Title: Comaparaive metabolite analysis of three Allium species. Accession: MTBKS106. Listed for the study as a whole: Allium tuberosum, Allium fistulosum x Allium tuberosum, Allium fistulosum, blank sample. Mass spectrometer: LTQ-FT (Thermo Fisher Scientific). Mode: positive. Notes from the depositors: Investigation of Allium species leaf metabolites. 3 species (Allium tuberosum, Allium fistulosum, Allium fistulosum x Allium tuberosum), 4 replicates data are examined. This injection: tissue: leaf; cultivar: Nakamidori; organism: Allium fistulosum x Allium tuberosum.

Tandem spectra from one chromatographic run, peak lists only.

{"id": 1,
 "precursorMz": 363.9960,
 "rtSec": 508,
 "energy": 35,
 "m_z": [152.1489, 185.9330, 217.1279, 231.0453, 274.0433, 300.3709, 320.0153, 334.1396, 344.9710, 345.9030],
 "y": [550, 240, 713, 178, 840, 189, 775, 193, 220, 999]}

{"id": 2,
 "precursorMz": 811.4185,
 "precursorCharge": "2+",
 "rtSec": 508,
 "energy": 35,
 "m_z": [680.0648, 681.1168, 722.5969, 736.5528, 737.5092, 787.8052, 788.4522, 1065.4568, 1164.6259, 1165.5682],
 "y": [612, 145, 131, 999, 234, 95, 94, 101, 167, 167]}

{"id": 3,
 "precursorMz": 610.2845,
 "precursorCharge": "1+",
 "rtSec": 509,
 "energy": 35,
 "m_z": [195.0703, 365.2079, 368.1844, 397.2635, 398.2895, 436.1674, 448.2220, 449.2453, 577.2532, 578.3203],
 "y": [151, 134, 109, 999, 265, 130, 981, 244, 228, 89]}

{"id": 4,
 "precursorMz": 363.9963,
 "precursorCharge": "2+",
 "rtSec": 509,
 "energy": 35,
 "m_z": [152.0715, 217.1585, 255.7954, 273.9311, 302.1408, 303.9676, 315.7077, 317.8034, 319.9567, 345.9139],
 "y": [712, 344, 162, 932, 388, 288, 166, 225, 932, 999]}

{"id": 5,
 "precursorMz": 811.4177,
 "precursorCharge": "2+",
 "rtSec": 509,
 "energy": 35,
 "m_z": [666.0593, 680.0993, 681.0587, 722.3922, 723.0556, 736.5645, 737.4879, 788.0895, 1164.5767, 1165.5220],
 "y": [136, 522, 74, 68, 71, 999, 189, 187, 180, 103]}

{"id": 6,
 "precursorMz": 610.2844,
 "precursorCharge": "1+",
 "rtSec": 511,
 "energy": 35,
 "m_z": [195.1851, 365.2438, 368.1694, 397.2701, 398.3531, 436.2194, 448.2043, 449.3262, 577.2953, 578.2462],
 "y": [168, 128, 116, 977, 232, 126, 999, 270, 238, 107]}

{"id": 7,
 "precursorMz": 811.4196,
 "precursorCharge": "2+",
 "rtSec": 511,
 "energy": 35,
 "m_z": [666.0389, 680.0707, 681.0782, 736.6060, 737.5499, 788.0709, 793.7852, 1164.5332, 1165.5955, 1221.5028],
 "y": [126, 476, 99, 999, 147, 152, 80, 168, 91, 70]}

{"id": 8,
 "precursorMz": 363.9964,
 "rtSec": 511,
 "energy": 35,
 "m_z": [152.1471, 217.1282, 274.0543, 301.7404, 316.1530, 317.9599, 319.2253, 319.9484, 345.1862, 346.1250],
 "y": [294, 485, 999, 199, 164, 265, 250, 742, 248, 944]}

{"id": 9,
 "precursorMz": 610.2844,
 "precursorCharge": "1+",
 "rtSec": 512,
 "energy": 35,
 "m_z": [195.1663, 365.2762, 368.1666, 397.2498, 398.2153, 436.1939, 448.1973, 449.2839, 577.2422, 578.3552],
 "y": [145, 130, 116, 999, 287, 128, 948, 265, 210, 102]}

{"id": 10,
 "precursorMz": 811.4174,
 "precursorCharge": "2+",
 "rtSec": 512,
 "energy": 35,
 "m_z": [666.5040, 680.0983, 681.0848, 722.6266, 736.5779, 737.4591, 787.8375, 788.5468, 1164.4762, 1165.5154],
 "y": [82, 480, 97, 113, 999, 213, 105, 97, 139, 106]}

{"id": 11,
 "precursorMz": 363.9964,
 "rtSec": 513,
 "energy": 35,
 "m_z": [152.1138, 217.0924, 258.0864, 274.0544, 302.0851, 303.9556, 318.0457, 319.9925, 321.3790, 346.2542],
 "y": [747, 521, 152, 999, 191, 278, 417, 819, 192, 745]}

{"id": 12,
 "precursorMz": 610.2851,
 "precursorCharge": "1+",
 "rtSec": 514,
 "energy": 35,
 "m_z": [195.0721, 236.1376, 365.2116, 368.1741, 397.2783, 398.2828, 436.1492, 448.1603, 449.2048, 577.3005],
 "y": [130, 79, 127, 116, 999, 230, 156, 986, 237, 205]}

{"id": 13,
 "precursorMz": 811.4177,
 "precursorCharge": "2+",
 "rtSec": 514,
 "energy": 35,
 "m_z": [666.0554, 679.8472, 680.4576, 722.3782, 723.0629, 736.5822, 737.4995, 788.0943, 1164.5439, 1165.5896],
 "y": [113, 259, 276, 81, 72, 999, 163, 198, 163, 85]}

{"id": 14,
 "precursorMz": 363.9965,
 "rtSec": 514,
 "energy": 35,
 "m_z": [152.0712, 217.1439, 273.9565, 301.8611, 303.9015, 318.1401, 320.0713, 333.9709, 345.3766, 346.1366],
 "y": [360, 429, 999, 126, 195, 264, 398, 126, 199, 571]}

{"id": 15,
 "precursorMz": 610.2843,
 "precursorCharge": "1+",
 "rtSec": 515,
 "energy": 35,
 "m_z": [195.2129, 365.1909, 368.1593, 397.2772, 398.2458, 436.0595, 448.2092, 449.2219, 577.2940, 578.3743],
 "y": [141, 105, 102, 998, 263, 159, 999, 305, 202, 107]}

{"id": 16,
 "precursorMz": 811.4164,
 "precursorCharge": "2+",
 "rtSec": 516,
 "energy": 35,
 "m_z": [666.5250, 680.1165, 681.0612, 722.6290, 736.5738, 737.5489, 787.8536, 788.6113, 1164.5483, 1165.5701],
 "y": [83, 494, 83, 132, 999, 144, 108, 107, 159, 94]}

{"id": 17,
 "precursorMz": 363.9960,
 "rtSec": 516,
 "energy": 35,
 "m_z": [152.0611, 217.0546, 274.0038, 284.2286, 298.2427, 303.9692, 319.9881, 333.0174, 346.0300, 348.1555],
 "y": [508, 211, 999, 161, 137, 102, 658, 106, 703, 105]}

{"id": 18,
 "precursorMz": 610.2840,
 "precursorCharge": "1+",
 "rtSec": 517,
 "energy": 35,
 "m_z": [195.0989, 365.3301, 368.1245, 397.2731, 398.3307, 436.1809, 448.2115, 449.2065, 577.3156, 578.3874],
 "y": [156, 87, 116, 967, 289, 160, 999, 265, 207, 81]}

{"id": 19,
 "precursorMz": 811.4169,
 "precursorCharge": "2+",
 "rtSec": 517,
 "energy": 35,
 "m_z": [666.1760, 679.8005, 680.4514, 722.6874, 736.5778, 737.4925, 788.5771, 793.5538, 1164.5596, 1165.6428],
 "y": [118, 273, 269, 117, 999, 248, 166, 107, 133, 128]}

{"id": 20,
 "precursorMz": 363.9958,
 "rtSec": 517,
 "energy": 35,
 "m_z": [217.0476, 273.9146, 318.0201, 319.8657, 320.7674, 323.2926, 329.0549, 332.7756, 345.1586, 346.0781],
 "y": [182, 999, 194, 660, 180, 184, 161, 156, 325, 545]}

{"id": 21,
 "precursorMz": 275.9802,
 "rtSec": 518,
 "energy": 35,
 "m_z": [186.0022, 204.0388, 229.8947, 232.1541, 233.9823, 235.0381, 239.9131, 252.9874, 257.1749, 258.0256],
 "y": [394, 304, 999, 246, 351, 489, 234, 235, 440, 961]}

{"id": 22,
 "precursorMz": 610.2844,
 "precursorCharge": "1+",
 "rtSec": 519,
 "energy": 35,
 "m_z": [195.1053, 365.1733, 368.1513, 397.2079, 398.2001, 436.1533, 448.2101, 449.2225, 577.2398, 578.2703],
 "y": [146, 121, 106, 977, 218, 111, 999, 214, 241, 77]}

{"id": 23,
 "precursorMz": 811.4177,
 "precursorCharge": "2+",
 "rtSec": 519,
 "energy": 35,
 "m_z": [666.0980, 680.1097, 723.1067, 736.5763, 737.4725, 788.1027, 793.1693, 1065.5131, 1164.5743, 1165.5697],
 "y": [124, 493, 92, 999, 199, 205, 73, 84, 151, 95]}

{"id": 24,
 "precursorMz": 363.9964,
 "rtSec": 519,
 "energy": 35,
 "m_z": [152.1867, 217.2571, 273.8923, 302.2688, 304.0287, 318.0825, 319.9914, 327.9919, 345.1012, 345.9783],
 "y": [280, 205, 999, 219, 244, 280, 810, 221, 402, 698]}

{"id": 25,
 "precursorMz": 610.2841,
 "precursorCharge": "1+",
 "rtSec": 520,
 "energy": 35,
 "m_z": [195.0544, 365.1966, 368.1582, 397.2022, 398.2437, 436.1992, 448.1888, 449.2253, 577.2774, 578.2309],
 "y": [177, 114, 133, 995, 282, 135, 999, 277, 234, 94]}

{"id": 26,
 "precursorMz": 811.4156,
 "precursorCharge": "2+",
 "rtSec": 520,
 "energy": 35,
 "m_z": [666.0663, 680.0820, 681.0220, 736.5775, 737.4943, 787.9097, 788.5735, 793.1964, 1164.5225, 1165.5305],
 "y": [133, 491, 105, 999, 180, 101, 125, 74, 171, 105]}

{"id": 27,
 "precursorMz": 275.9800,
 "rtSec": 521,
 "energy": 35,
 "m_z": [186.0081, 203.9628, 212.0926, 217.8774, 230.0104, 234.2497, 234.9925, 247.2457, 247.9742, 258.0003],
 "y": [116, 300, 165, 117, 599, 143, 226, 150, 230, 999]}

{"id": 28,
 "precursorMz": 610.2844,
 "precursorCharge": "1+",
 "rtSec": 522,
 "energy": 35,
 "m_z": [195.2091, 365.2114, 368.2217, 397.2276, 398.2657, 436.1626, 448.1964, 449.2925, 577.2708, 578.3438],
 "y": [137, 100, 96, 957, 250, 139, 999, 259, 233, 87]}

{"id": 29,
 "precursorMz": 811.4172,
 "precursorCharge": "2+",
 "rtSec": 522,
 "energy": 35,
 "m_z": [666.0518, 679.8298, 680.6366, 722.6592, 736.5820, 737.5414, 788.0952, 793.2076, 1164.5632, 1165.5922],
 "y": [123, 314, 310, 104, 999, 186, 174, 80, 171, 103]}

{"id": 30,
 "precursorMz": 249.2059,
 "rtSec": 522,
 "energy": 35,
 "m_z": [101.0692, 115.0480, 117.0514, 173.0176, 175.0109, 203.0261, 205.1237, 213.1783, 221.0623, 231.0988],
 "y": [73, 331, 118, 999, 67, 49, 51, 30, 24, 161]}

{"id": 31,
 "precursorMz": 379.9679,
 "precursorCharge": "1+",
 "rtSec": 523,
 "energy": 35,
 "m_z": [309.9959, 311.1971, 311.9747, 336.0195],
 "y": [75, 391, 999, 240]}

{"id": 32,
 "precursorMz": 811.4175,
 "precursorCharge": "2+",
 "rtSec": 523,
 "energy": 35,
 "m_z": [666.4994, 680.0930, 680.9919, 723.0630, 736.3116, 737.0565, 788.1560, 793.5829, 1164.5955, 1165.5873],
 "y": [133, 663, 163, 112, 811, 999, 244, 119, 211, 147]}

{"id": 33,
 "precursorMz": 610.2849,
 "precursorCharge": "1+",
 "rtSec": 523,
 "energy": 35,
 "m_z": [195.0971, 365.2523, 368.2258, 397.2800, 398.2747, 436.1857, 448.1621, 449.1758, 577.2982, 578.2858],
 "y": [138, 123, 111, 999, 238, 134, 932, 209, 225, 83]}

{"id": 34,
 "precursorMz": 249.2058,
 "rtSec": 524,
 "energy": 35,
 "m_z": [86.1055, 115.0187, 117.0428, 173.0268, 174.9525, 187.0229, 203.1177, 205.1097, 206.1421, 231.0089],
 "y": [72, 299, 100, 999, 67, 58, 99, 145, 57, 345]}

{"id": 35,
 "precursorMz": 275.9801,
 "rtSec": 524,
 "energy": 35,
 "m_z": [173.2057, 185.9111, 212.1718, 230.0606, 231.9829, 235.0562, 246.2802, 254.8776, 257.2151, 258.1766],
 "y": [140, 161, 120, 999, 142, 322, 144, 163, 463, 797]}

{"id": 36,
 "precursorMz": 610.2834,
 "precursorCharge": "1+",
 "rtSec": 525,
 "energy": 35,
 "m_z": [195.0634, 365.2357, 368.2051, 397.2786, 398.2689, 436.1093, 448.1482, 449.1735, 577.2744, 578.3793],
 "y": [158, 116, 92, 957, 236, 152, 999, 246, 236, 102]}

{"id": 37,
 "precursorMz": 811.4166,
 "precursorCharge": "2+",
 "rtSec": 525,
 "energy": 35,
 "m_z": [666.0502, 680.0811, 681.0587, 722.7034, 736.5839, 737.5213, 788.1389, 1065.5261, 1164.5504, 1165.5828],
 "y": [137, 480, 77, 119, 999, 187, 182, 74, 162, 99]}

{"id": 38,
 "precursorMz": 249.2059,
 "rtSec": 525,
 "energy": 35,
 "m_z": [100.9173, 115.0260, 117.1127, 173.1606, 174.9559, 187.0977, 193.0695, 203.0173, 205.0875, 231.0834],
 "y": [78, 498, 147, 999, 118, 48, 43, 107, 130, 274]}

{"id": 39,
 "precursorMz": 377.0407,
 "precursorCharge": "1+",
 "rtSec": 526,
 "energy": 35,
 "m_z": [307.9895, 309.0114],
 "y": [310, 999]}

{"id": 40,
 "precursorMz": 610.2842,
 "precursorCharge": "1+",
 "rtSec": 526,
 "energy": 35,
 "m_z": [195.0842, 236.2357, 365.2700, 368.2926, 397.2120, 398.2374, 436.1549, 448.2271, 449.2412, 577.3051],
 "y": [140, 74, 132, 115, 984, 257, 160, 999, 242, 263]}

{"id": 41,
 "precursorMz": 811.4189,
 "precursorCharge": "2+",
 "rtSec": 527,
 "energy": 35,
 "m_z": [666.0854, 679.8781, 680.5324, 722.6401, 736.3922, 737.0476, 788.0875, 1164.5187, 1165.5751, 1221.5312],
 "y": [215, 419, 406, 218, 999, 877, 270, 257, 154, 121]}

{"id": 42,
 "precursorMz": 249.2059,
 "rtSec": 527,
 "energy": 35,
 "m_z": [101.0112, 115.0343, 117.0994, 173.0564, 175.0799, 205.0341, 230.9868],
 "y": [61, 308, 125, 999, 71, 25, 113]}

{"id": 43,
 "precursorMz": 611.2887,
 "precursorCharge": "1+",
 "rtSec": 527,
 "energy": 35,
 "m_z": [195.0582, 366.2634, 397.2766, 398.2311, 399.1983, 437.2045, 448.2164, 449.2510, 450.2800, 578.2524],
 "y": [115, 90, 450, 871, 190, 110, 390, 999, 215, 309]}

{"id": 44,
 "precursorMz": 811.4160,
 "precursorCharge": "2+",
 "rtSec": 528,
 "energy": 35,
 "m_z": [665.9958, 680.1268, 681.0601, 723.0816, 736.5969, 737.4745, 788.1105, 1065.4590, 1164.5167, 1165.5447],
 "y": [104, 515, 91, 93, 999, 196, 188, 80, 160, 114]}

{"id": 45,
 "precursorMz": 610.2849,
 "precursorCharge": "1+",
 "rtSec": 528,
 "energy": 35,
 "m_z": [195.1186, 365.2319, 368.2104, 397.2950, 398.2679, 436.2132, 448.1863, 449.1938, 577.2784, 578.2184],
 "y": [142, 101, 90, 962, 294, 126, 999, 267, 224, 103]}

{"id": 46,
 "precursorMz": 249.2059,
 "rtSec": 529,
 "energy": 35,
 "m_z": [115.0090, 116.9791, 173.0794, 175.0908, 193.1053, 203.0540, 205.0844, 221.0961, 231.0719, 232.1377],
 "y": [330, 128, 999, 62, 26, 43, 87, 22, 183, 30]}

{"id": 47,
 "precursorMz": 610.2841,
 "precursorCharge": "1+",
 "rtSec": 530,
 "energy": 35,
 "m_z": [195.1269, 365.2549, 368.2946, 397.2095, 398.2570, 436.2585, 448.2227, 449.1949, 577.2181, 578.2877],
 "y": [134, 136, 114, 929, 246, 146, 999, 275, 187, 87]}

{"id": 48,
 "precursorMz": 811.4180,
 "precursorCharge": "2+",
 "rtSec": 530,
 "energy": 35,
 "m_z": [666.0401, 680.1263, 722.6486, 736.5706, 737.6577, 788.1172, 793.2639, 1065.5135, 1164.5854, 1165.6067],
 "y": [121, 483, 135, 999, 137, 178, 91, 72, 174, 89]}

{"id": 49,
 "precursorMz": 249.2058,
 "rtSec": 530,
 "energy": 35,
 "m_z": [101.1346, 115.1044, 117.0729, 173.0097, 174.9310, 191.1333, 193.1412, 202.9344, 205.0623, 230.9492],
 "y": [44, 311, 112, 999, 59, 21, 22, 29, 58, 132]}

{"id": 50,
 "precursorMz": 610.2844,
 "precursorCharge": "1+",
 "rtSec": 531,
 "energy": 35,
 "m_z": [195.0991, 365.2241, 368.1626, 397.2723, 398.2295, 436.1277, 448.1630, 449.2576, 577.2874, 578.4034],
 "y": [135, 109, 117, 999, 242, 158, 968, 226, 234, 98]}

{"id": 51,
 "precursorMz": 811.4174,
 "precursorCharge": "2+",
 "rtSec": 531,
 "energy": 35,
 "m_z": [666.0541, 680.0870, 722.6522, 736.3596, 737.0852, 787.8652, 788.6494, 793.3343, 1164.5610, 1165.5499],
 "y": [178, 798, 175, 999, 877, 164, 188, 157, 247, 144]}

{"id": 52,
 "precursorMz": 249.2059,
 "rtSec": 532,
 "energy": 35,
 "m_z": [101.0070, 115.1181, 173.0205, 174.9622, 187.0257, 202.9565, 204.9608, 221.1613, 222.9797, 231.0310],
 "y": [69, 351, 999, 92, 105, 167, 380, 63, 61, 310]}

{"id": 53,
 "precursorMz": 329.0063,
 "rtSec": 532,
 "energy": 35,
 "m_z": [239.1042, 250.8965, 252.9730, 266.9746, 268.9447, 283.1600, 285.0399, 286.0923, 287.9592, 310.8699],
 "y": [239, 582, 999, 264, 287, 795, 466, 279, 837, 621]}

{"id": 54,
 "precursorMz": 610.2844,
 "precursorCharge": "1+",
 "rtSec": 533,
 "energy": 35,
 "m_z": [195.0980, 365.2158, 368.2064, 397.2244, 398.2040, 436.1686, 448.2134, 449.2378, 577.2521, 578.3688],
 "y": [123, 101, 88, 999, 252, 136, 957, 247, 192, 97]}

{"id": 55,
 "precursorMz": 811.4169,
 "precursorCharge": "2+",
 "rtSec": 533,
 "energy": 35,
 "m_z": [666.5411, 679.8030, 680.5164, 722.5204, 736.3621, 737.0630, 787.8946, 788.5824, 1164.5210, 1165.5303],
 "y": [149, 497, 482, 199, 999, 902, 179, 223, 298, 179]}

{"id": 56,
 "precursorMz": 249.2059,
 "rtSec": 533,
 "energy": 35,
 "m_z": [86.1026, 101.0609, 115.0909, 117.0219, 173.0270, 175.0531, 203.1982, 205.0087, 206.0312, 231.0549],
 "y": [34, 73, 332, 121, 999, 87, 28, 83, 31, 168]}

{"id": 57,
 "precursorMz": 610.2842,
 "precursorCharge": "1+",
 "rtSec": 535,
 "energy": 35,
 "m_z": [195.0836, 365.3030, 368.2005, 397.2747, 398.2678, 436.2138, 448.2374, 449.3129, 577.2835, 578.3443],
 "y": [181, 115, 98, 994, 256, 134, 999, 251, 219, 91]}

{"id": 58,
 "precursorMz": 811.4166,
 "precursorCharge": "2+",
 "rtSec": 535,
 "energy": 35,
 "m_z": [680.1114, 681.0036, 722.6370, 736.3032, 737.0460, 787.8893, 788.5811, 793.2475, 1164.5612, 1165.6002],
 "y": [859, 178, 265, 923, 999, 241, 238, 187, 303, 168]}

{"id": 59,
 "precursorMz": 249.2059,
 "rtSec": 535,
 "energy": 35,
 "m_z": [101.0173, 114.9717, 117.1342, 173.0455, 175.1017, 187.1141, 203.0160, 204.9715, 213.2498, 231.1075],
 "y": [66, 297, 138, 999, 69, 21, 40, 33, 23, 141]}

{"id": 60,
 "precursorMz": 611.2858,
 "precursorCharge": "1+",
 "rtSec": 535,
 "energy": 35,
 "m_z": [195.1141, 366.2385, 397.2576, 398.2935, 399.2681, 437.2066, 448.1788, 449.2188, 450.1920, 578.2319],
 "y": [147, 102, 418, 999, 155, 128, 422, 938, 182, 300]}

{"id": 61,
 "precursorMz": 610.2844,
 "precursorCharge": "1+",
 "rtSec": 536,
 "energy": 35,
 "m_z": [195.1867, 365.2252, 368.1693, 397.2464, 398.2160, 436.1520, 448.2164, 449.2343, 577.2362, 578.2477],
 "y": [149, 107, 102, 970, 277, 138, 999, 269, 223, 89]}

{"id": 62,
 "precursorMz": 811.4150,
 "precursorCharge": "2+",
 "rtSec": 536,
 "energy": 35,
 "m_z": [666.1086, 680.1359, 722.9916, 736.2972, 737.0344, 787.8519, 788.5612, 1065.4830, 1164.5449, 1165.5477],
 "y": [192, 821, 130, 905, 999, 158, 169, 135, 291, 185]}

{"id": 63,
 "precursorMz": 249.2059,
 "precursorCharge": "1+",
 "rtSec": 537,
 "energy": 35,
 "m_z": [101.0838, 114.9521, 117.0875, 173.0049, 175.1619, 205.0643, 230.9931],
 "y": [51, 318, 117, 999, 54, 28, 106]}

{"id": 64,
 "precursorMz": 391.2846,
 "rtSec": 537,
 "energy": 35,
 "m_z": [149.0113, 167.0502, 260.2984, 278.9734, 292.9693, 298.9131, 345.0814, 346.2352, 373.2191],
 "y": [999, 223, 68, 245, 21, 21, 42, 20, 69]}

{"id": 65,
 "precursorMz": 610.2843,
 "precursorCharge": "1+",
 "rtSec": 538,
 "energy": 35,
 "m_z": [195.1069, 365.2886, 368.1737, 397.2615, 398.3640, 436.1349, 448.2087, 449.2314, 577.2780, 578.3660],
 "y": [145, 125, 110, 999, 210, 139, 948, 227, 227, 81]}

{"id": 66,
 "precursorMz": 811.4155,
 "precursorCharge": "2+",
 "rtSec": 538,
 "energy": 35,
 "m_z": [666.4329, 680.0630, 681.0042, 722.6279, 736.3599, 737.0935, 788.0884, 1065.4928, 1164.4958, 1165.5051],
 "y": [131, 776, 152, 243, 999, 948, 323, 128, 283, 176]}

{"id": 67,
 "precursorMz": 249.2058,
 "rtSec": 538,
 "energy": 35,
 "m_z": [101.0511, 115.0350, 117.0821, 173.1011, 175.0203, 205.0801, 230.9943],
 "y": [52, 327, 123, 999, 78, 41, 125]}

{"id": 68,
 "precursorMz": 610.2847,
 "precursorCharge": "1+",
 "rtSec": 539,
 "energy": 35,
 "m_z": [195.0881, 365.2027, 368.1771, 397.2648, 398.3254, 436.0881, 448.1829, 449.2051, 577.2886, 578.2872],
 "y": [140, 133, 106, 999, 264, 144, 987, 242, 232, 95]}

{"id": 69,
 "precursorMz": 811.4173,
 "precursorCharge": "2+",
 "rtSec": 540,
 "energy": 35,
 "m_z": [665.7783, 680.0676, 681.0622, 722.6313, 736.6011, 737.5870, 788.0865, 1065.5073, 1164.5842, 1165.6049],
 "y": [69, 481, 112, 106, 999, 151, 144, 71, 183, 92]}

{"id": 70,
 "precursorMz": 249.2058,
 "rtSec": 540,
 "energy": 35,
 "m_z": [101.1324, 115.0498, 117.0922, 173.0775, 175.1559, 202.9349, 204.9904, 220.8793, 228.2153, 231.0820],
 "y": [99, 290, 116, 999, 67, 52, 79, 31, 29, 164]}

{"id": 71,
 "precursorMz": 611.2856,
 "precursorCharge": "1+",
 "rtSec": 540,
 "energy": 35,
 "m_z": [195.0913, 366.2579, 397.2252, 398.2706, 399.2454, 437.1747, 448.2264, 449.2034, 450.2045, 578.2410],
 "y": [135, 107, 407, 895, 152, 112, 389, 999, 175, 314]}

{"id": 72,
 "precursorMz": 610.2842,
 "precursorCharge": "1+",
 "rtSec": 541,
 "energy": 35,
 "m_z": [195.1622, 365.2206, 368.1750, 397.2218, 398.2379, 436.1690, 448.2319, 449.2955, 577.2213, 578.3801],
 "y": [156, 109, 97, 980, 291, 88, 999, 275, 172, 87]}

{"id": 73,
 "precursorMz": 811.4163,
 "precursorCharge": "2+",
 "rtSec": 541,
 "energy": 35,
 "m_z": [666.0897, 680.1155, 723.0833, 736.6047, 737.5230, 787.8795, 788.5037, 793.2740, 1164.5110, 1165.5314],
 "y": [111, 467, 93, 999, 185, 102, 91, 92, 144, 105]}

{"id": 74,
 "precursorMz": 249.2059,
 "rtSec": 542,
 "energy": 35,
 "m_z": [101.0312, 115.0739, 117.0211, 173.0897, 175.0543, 191.1479, 203.1565, 205.0524, 221.0234, 231.0173],
 "y": [47, 355, 119, 999, 78, 22, 23, 52, 28, 163]}

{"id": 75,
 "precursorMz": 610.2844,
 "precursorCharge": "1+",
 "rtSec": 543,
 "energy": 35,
 "m_z": [195.1685, 365.2416, 368.2546, 397.2758, 398.3389, 436.1761, 448.1912, 449.2231, 577.2451, 578.2879],
 "y": [139, 122, 88, 963, 257, 135, 999, 289, 224, 100]}

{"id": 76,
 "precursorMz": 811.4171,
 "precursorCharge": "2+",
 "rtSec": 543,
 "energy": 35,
 "m_z": [666.5141, 680.0895, 681.0405, 722.6454, 736.6050, 737.5475, 788.1260, 793.6364, 1164.5520, 1165.4895],
 "y": [69, 440, 75, 132, 999, 161, 162, 81, 146, 126]}

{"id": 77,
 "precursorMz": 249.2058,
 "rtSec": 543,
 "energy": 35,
 "m_z": [101.0726, 115.0844, 117.1118, 173.0917, 175.0358, 203.0017, 205.0651, 231.0727],
 "y": [58, 287, 118, 999, 91, 32, 41, 112]}

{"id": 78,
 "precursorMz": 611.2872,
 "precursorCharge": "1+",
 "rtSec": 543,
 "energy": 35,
 "m_z": [195.1523, 366.2192, 397.2327, 398.2477, 399.1822, 437.1707, 448.2286, 449.2381, 450.2078, 578.2886],
 "y": [141, 140, 445, 999, 174, 110, 452, 994, 212, 301]}

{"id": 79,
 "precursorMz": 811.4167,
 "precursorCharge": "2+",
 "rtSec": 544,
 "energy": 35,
 "m_z": [666.0272, 679.8179, 680.5230, 722.6093, 736.5708, 737.3538, 788.1144, 801.6915, 1164.5173, 1165.5333],
 "y": [145, 296, 361, 148, 999, 212, 191, 93, 190, 101]}

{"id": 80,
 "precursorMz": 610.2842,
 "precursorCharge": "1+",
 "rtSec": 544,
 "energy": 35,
 "m_z": [195.1534, 365.2195, 368.1529, 397.2499, 398.3056, 436.2180, 448.2114, 449.2211, 577.3146, 578.3273],
 "y": [145, 112, 105, 864, 273, 104, 999, 280, 227, 120]}

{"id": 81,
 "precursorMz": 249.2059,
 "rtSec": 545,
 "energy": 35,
 "m_z": [115.0414, 117.0633, 173.0814, 175.0468, 202.9814, 205.0043, 221.0701, 231.0839],
 "y": [340, 113, 999, 67, 31, 56, 34, 144]}

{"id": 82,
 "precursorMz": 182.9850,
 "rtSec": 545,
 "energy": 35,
 "m_z": [141.9755],
 "y": [999]}

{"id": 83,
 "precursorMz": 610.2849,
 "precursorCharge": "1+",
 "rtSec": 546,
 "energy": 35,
 "m_z": [195.1144, 365.1979, 368.1790, 397.2687, 398.3588, 436.1561, 448.1464, 449.2007, 577.2789, 578.2665],
 "y": [151, 126, 113, 999, 224, 138, 912, 221, 244, 96]}

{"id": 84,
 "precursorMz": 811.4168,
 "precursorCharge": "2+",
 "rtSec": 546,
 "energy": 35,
 "m_z": [666.0052, 680.1172, 681.0010, 736.5812, 737.5441, 788.1500, 793.5897, 1065.4835, 1164.5710, 1165.5709],
 "y": [129, 482, 87, 999, 153, 154, 71, 72, 147, 123]}

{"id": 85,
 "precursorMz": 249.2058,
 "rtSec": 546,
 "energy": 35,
 "m_z": [101.0403, 115.1396, 117.0657, 133.0282, 173.2021, 175.0206, 191.0616, 204.9752, 213.1120, 231.0379],
 "y": [68, 330, 121, 28, 999, 87, 22, 46, 20, 129]}

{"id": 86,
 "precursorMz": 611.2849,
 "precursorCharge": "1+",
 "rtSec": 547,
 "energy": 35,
 "m_z": [195.0319, 397.1542, 398.2465, 399.2153, 437.1818, 448.2295, 449.2101, 450.3082, 578.3610, 579.2941],
 "y": [124, 394, 942, 240, 138, 387, 999, 270, 349, 112]}

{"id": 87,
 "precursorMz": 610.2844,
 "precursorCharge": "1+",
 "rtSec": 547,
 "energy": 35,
 "m_z": [195.1052, 365.3309, 368.1105, 397.2640, 398.3497, 436.0668, 448.1802, 449.2088, 577.2652, 578.2905],
 "y": [136, 129, 118, 907, 290, 146, 999, 273, 256, 87]}

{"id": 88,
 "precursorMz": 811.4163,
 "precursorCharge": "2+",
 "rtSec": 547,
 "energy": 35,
 "m_z": [665.7840, 679.9140, 680.5222, 722.5768, 736.5905, 737.4905, 788.0688, 1065.5081, 1164.5851, 1165.6217],
 "y": [89, 328, 294, 111, 999, 243, 186, 94, 177, 95]}

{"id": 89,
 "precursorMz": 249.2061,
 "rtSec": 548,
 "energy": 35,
 "m_z": [101.1042, 115.1443, 132.8798, 173.0216, 175.1125, 202.9788, 205.0374, 213.1331, 231.0307, 232.0711],
 "y": [54, 306, 23, 999, 75, 38, 75, 23, 126, 29]}

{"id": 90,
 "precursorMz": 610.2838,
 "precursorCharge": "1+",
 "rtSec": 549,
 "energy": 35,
 "m_z": [195.1728, 365.2117, 368.2007, 397.2232, 398.1826, 436.1667, 448.2182, 449.3141, 577.2280, 578.3262],
 "y": [130, 138, 94, 999, 293, 132, 986, 207, 217, 89]}

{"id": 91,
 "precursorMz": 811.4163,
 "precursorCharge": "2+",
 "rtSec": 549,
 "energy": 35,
 "m_z": [666.0994, 679.8607, 680.5366, 722.6735, 736.6156, 737.4667, 788.0686, 793.5790, 1164.5084, 1165.4915],
 "y": [122, 294, 243, 111, 999, 176, 199, 67, 165, 97]}

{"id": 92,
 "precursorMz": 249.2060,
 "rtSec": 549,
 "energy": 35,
 "m_z": [101.0527, 115.0504, 117.1148, 173.0479, 175.0810, 193.1474, 205.0903, 220.9851, 231.0873],
 "y": [42, 346, 138, 999, 70, 24, 43, 24, 112]}

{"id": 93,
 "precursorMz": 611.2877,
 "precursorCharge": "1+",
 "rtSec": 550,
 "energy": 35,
 "m_z": [195.0927, 366.2838, 397.2159, 398.2460, 399.2253, 437.2045, 448.1997, 449.2399, 450.2211, 578.2526],
 "y": [150, 115, 427, 945, 227, 144, 376, 999, 254, 263]}

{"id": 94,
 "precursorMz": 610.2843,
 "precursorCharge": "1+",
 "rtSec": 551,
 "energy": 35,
 "m_z": [195.1441, 365.1879, 368.1792, 397.2252, 398.2783, 436.2701, 448.1989, 449.2594, 577.2725, 578.3312],
 "y": [146, 119, 113, 914, 240, 110, 999, 240, 208, 80]}

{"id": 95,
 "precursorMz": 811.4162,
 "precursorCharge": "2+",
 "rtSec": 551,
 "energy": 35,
 "m_z": [665.9922, 680.0808, 680.9216, 722.5878, 736.3174, 736.9672, 788.1686, 1065.4908, 1164.5554, 1165.5144],
 "y": [260, 755, 157, 181, 759, 999, 295, 162, 215, 178]}

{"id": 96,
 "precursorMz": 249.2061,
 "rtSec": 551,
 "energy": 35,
 "m_z": [115.0511, 117.0058, 173.0340, 175.0164, 202.9367, 205.0884, 231.0325],
 "y": [332, 137, 999, 99, 21, 36, 117]}

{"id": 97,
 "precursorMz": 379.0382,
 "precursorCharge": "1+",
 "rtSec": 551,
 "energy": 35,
 "m_z": [309.9514, 310.9711],
 "y": [280, 999]}

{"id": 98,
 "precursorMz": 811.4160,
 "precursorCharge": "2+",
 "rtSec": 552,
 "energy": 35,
 "m_z": [666.1078, 680.0693, 681.0396, 722.7026, 736.3066, 737.0207, 787.8882, 788.6718, 1164.5398, 1165.5314],
 "y": [208, 752, 134, 215, 780, 999, 156, 187, 268, 144]}

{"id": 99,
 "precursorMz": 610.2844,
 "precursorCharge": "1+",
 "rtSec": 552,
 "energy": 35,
 "m_z": [195.0404, 365.2607, 368.2166, 397.2473, 398.3666, 436.2108, 448.1910, 449.2250, 577.2925, 578.2950],
 "y": [125, 134, 128, 999, 225, 136, 954, 240, 274, 89]}

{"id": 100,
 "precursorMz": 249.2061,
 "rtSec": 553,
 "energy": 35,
 "m_z": [101.0894, 115.0172, 117.1417, 173.0610, 175.1335, 203.0733, 205.1081, 231.0064],
 "y": [60, 330, 116, 999, 74, 22, 33, 99]}

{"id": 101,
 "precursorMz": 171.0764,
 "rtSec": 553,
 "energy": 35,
 "m_z": [114.9904, 125.0406, 127.0956, 131.0299, 139.1786, 141.0246, 143.0097, 150.9972, 153.1188, 156.0807],
 "y": [677, 788, 380, 161, 292, 378, 412, 85, 999, 89]}

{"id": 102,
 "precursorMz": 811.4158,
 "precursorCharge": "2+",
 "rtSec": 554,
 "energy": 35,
 "m_z": [666.0840, 680.1170, 680.9161, 736.6013, 737.4360, 787.8421, 788.5887, 793.2773, 1164.5178, 1165.6016],
 "y": [140, 501, 87, 999, 210, 94, 136, 78, 154, 115]}

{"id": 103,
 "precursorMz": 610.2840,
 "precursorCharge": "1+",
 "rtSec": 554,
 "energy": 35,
 "m_z": [195.1009, 365.2003, 368.1705, 397.2860, 398.2701, 436.0889, 448.1866, 449.2254, 577.2672, 578.3091],
 "y": [151, 110, 106, 999, 251, 137, 950, 251, 236, 92]}

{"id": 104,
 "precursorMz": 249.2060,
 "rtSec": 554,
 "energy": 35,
 "m_z": [101.0074, 115.1208, 117.0606, 132.9616, 173.1217, 175.0578, 205.1252, 231.0208],
 "y": [84, 305, 153, 22, 999, 85, 26, 115]}

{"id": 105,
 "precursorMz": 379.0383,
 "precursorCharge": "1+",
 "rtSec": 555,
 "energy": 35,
 "m_z": [309.9562, 310.9561],
 "y": [357, 999]}

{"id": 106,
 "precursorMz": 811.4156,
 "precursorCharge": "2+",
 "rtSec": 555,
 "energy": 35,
 "m_z": [666.0286, 679.8344, 680.5577, 722.6578, 736.5983, 737.4822, 788.1392, 1065.5005, 1164.5042, 1165.5262],
 "y": [120, 288, 293, 116, 999, 204, 169, 81, 154, 128]}

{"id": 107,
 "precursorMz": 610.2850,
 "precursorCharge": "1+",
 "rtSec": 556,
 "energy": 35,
 "m_z": [195.0355, 365.2150, 368.1746, 397.2231, 398.2894, 436.2739, 448.2149, 449.3198, 577.2943, 578.2828],
 "y": [130, 102, 125, 999, 258, 137, 950, 226, 250, 64]}

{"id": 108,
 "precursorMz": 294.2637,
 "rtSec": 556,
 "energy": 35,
 "m_z": [248.9788, 249.9258, 251.1110, 253.0365, 264.0184, 276.0128, 276.9942],
 "y": [999, 71, 22, 21, 22, 38, 22]}

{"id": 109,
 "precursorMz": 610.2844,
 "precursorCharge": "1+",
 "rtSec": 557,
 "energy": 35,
 "m_z": [195.1057, 365.2096, 368.1446, 397.2091, 398.2324, 436.1725, 448.2010, 449.2356, 577.2585, 578.3116],
 "y": [137, 118, 135, 974, 234, 142, 999, 218, 224, 78]}

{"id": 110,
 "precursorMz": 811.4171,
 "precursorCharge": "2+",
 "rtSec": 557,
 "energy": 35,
 "m_z": [666.0870, 679.8359, 680.5605, 722.6878, 736.6066, 737.4865, 787.8840, 788.5875, 1164.6025, 1165.6316],
 "y": [126, 290, 300, 134, 999, 223, 115, 108, 152, 114]}

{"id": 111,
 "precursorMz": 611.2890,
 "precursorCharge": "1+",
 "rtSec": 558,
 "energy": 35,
 "m_z": [195.0539, 366.2263, 397.2445, 398.2437, 399.2706, 437.1792, 448.1951, 449.1930, 450.2791, 578.2094],
 "y": [122, 113, 401, 999, 167, 102, 382, 963, 184, 330]}

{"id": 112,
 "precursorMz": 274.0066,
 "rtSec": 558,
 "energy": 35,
 "m_z": [206.8753, 212.1368, 228.1189, 229.2865, 230.2447, 232.8974, 246.1296, 255.2168, 256.1004, 259.0504],
 "y": [353, 361, 449, 302, 302, 341, 501, 786, 999, 604]}

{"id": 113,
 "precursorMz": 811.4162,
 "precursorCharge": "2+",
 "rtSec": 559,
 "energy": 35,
 "m_z": [666.0541, 679.8633, 680.5413, 722.3361, 723.1678, 736.5904, 737.4728, 788.0988, 1164.5552, 1165.6133],
 "y": [123, 290, 263, 76, 86, 999, 175, 204, 177, 94]}

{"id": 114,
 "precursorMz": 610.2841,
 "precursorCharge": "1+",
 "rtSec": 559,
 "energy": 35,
 "m_z": [195.0967, 365.2630, 368.1949, 397.2714, 398.2657, 436.1966, 448.2276, 449.3115, 577.3101, 578.3917],
 "y": [153, 98, 116, 983, 245, 120, 999, 216, 253, 80]}

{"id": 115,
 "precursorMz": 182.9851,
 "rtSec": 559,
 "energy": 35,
 "m_z": [141.9900],
 "y": [999]}

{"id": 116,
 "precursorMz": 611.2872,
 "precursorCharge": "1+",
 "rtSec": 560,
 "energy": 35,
 "m_z": [195.0791, 366.2656, 397.2745, 398.2862, 399.2720, 437.2019, 448.2378, 449.2381, 450.3071, 578.2281],
 "y": [127, 127, 446, 958, 184, 129, 394, 999, 181, 325]}

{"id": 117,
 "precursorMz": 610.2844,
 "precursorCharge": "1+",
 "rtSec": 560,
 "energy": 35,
 "m_z": [195.0861, 365.3097, 368.1378, 397.2630, 398.2911, 436.1888, 448.1912, 449.2357, 577.2957, 578.4031],
 "y": [139, 115, 121, 999, 274, 107, 908, 290, 217, 91]}

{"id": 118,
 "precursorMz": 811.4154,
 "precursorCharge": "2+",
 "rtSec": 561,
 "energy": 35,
 "m_z": [666.0258, 679.8244, 680.4812, 723.0893, 736.5941, 737.4767, 787.9222, 788.5530, 1164.5171, 1165.5566],
 "y": [116, 249, 271, 90, 999, 206, 103, 95, 160, 116]}
